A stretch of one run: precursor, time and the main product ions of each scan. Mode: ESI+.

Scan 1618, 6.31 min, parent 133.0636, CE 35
72.082 / 100.00
87.045 / 86.11
133.064 / 65.24
120.843 / 64.35
100.953 / 54.76

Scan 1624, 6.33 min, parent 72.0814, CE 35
72.081 / 100.00
55.055 / 23.07
57.058 / 8.78

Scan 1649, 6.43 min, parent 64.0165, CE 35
64.019 / 100.00
51.191 / 62.99
60.560 / 54.30
53.165 / 49.12
53.570 / 45.83

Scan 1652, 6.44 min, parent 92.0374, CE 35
52.019 / 100.00
65.027 / 22.85
92.037 / 12.99
83.112 / 8.24
72.934 / 8.23
82.974 / 7.75

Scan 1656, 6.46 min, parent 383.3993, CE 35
193.134 / 100.00
128.954 / 50.20
313.176 / 27.20
365.206 / 20.68
196.169 / 16.28
117.960 / 15.97
226.967 / 15.41
116.075 / 14.87
147.123 / 14.53
62.951 / 13.96

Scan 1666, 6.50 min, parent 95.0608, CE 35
95.061 / 100.00
54.035 / 14.06
72.029 / 13.89
68.050 / 12.94
67.055 / 11.72
81.034 / 4.43
53.998 / 4.40
65.910 / 3.56
59.053 / 3.54

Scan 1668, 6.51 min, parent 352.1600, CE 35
87.045 / 100.00
85.029 / 92.72
128.954 / 81.54
117.055 / 62.30
131.071 / 54.88
144.928 / 49.76
203.092 / 45.78
104.127 / 39.99
203.780 / 38.40
265.062 / 35.96

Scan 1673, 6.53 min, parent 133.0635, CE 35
72.081 / 100.00
87.044 / 65.46
88.022 / 62.07
107.862 / 55.46
78.930 / 54.65
107.006 / 50.73
100.119 / 46.26

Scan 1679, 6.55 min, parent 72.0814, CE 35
72.082 / 100.00
55.055 / 24.30
57.058 / 8.04

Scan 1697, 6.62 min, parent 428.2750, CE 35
325.330 / 100.00
193.133 / 38.75
187.223 / 38.55
229.828 / 37.94
275.082 / 37.26
137.960 / 36.79
183.922 / 32.81
60.071 / 30.35
60.089 / 29.66
61.059 / 29.66

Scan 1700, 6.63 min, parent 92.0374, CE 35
52.019 / 100.00
65.027 / 21.02
92.037 / 17.19
62.960 / 8.09

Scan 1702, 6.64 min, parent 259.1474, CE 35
217.159 / 100.00
231.174 / 64.59
171.117 / 52.23
133.102 / 49.04
189.164 / 40.68
193.203 / 35.07
107.086 / 34.30
203.107 / 32.62
189.128 / 31.75
125.849 / 30.98

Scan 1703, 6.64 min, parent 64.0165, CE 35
64.019 / 100.00
61.873 / 39.09

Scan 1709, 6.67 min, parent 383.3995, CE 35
193.134 / 100.00
128.954 / 51.03
313.176 / 47.85
301.976 / 29.03
350.061 / 15.77
87.000 / 15.60
70.061 / 14.16
95.087 / 13.84
269.216 / 13.84
147.012 / 13.82

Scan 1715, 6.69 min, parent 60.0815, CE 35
60.082 / 100.00
60.065 / 12.93
60.058 / 4.50
60.045 / 3.47

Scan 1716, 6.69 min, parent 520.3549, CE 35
363.173 / 100.00
251.047 / 56.69
307.109 / 53.27
419.236 / 47.31
475.299 / 29.08
226.994 / 23.86
337.675 / 20.23
158.890 / 18.15
460.670 / 17.99
176.173 / 16.67

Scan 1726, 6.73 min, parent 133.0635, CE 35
72.081 / 100.00
122.839 / 43.19
52.953 / 39.94
83.065 / 39.19

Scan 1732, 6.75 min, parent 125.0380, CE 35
102.022 / 100.00
120.033 / 52.63
118.035 / 11.36
100.025 / 11.33
97.076 / 9.13
84.082 / 8.56
125.038 / 7.81
120.014 / 7.01
84.012 / 6.75
119.036 / 4.97

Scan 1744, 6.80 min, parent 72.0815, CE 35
72.082 / 100.00
55.055 / 23.12
57.058 / 8.06

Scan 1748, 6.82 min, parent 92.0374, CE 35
52.019 / 100.00
65.027 / 22.02
92.037 / 14.20
70.048 / 7.99
53.074 / 6.75
73.034 / 6.60
65.062 / 5.98

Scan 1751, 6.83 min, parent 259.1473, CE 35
217.159 / 100.00
133.101 / 38.94
199.148 / 35.30
231.175 / 31.98
148.191 / 31.62
189.164 / 28.44
175.112 / 23.10
95.872 / 19.53
82.993 / 17.94

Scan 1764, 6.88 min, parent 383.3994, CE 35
193.134 / 100.00
313.175 / 38.09
128.954 / 34.23
210.185 / 26.39
145.086 / 25.27
226.994 / 23.36
253.950 / 20.26
89.932 / 19.65
60.033 / 19.34

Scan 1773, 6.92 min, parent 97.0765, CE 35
97.077 / 100.00
70.066 / 7.50
56.050 / 2.29
56.966 / 1.46

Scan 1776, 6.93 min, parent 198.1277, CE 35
198.128 / 100.00
152.107 / 7.07
180.102 / 4.68
95.061 / 4.55
86.061 / 3.67
151.977 / 3.16
115.964 / 3.07
181.098 / 2.68
54.904 / 2.60
153.192 / 2.51

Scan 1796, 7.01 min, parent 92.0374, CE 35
52.019 / 100.00
65.027 / 18.53
92.037 / 13.99
75.936 / 7.99
75.988 / 7.34

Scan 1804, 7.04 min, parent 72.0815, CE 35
72.082 / 100.00
55.055 / 22.01
57.058 / 8.25

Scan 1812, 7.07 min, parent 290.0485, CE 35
267.033 / 100.00
290.047 / 35.77
249.022 / 31.88
242.247 / 16.85
272.006 / 14.01
147.003 / 10.55
183.012 / 7.52
88.076 / 6.19
74.061 / 4.69
107.967 / 4.51

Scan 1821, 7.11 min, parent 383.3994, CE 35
193.133 / 100.00
313.176 / 37.92
298.976 / 36.08
364.865 / 28.34
64.005 / 28.30
312.948 / 27.59
176.209 / 27.12
216.999 / 26.98
254.280 / 26.66
381.069 / 24.87

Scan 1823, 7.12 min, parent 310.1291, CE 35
184.064 / 100.00
127.073 / 48.00
104.107 / 26.88
310.129 / 4.28

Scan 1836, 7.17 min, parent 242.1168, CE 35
184.064 / 100.00
59.061 / 94.19
104.107 / 33.50
242.117 / 23.88
226.180 / 7.50
180.175 / 6.76
171.113 / 4.59

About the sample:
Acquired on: Q Exactive
Run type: standard
Method: HILIC positive mode DDA
Material: standard mix of compounds in water
Sample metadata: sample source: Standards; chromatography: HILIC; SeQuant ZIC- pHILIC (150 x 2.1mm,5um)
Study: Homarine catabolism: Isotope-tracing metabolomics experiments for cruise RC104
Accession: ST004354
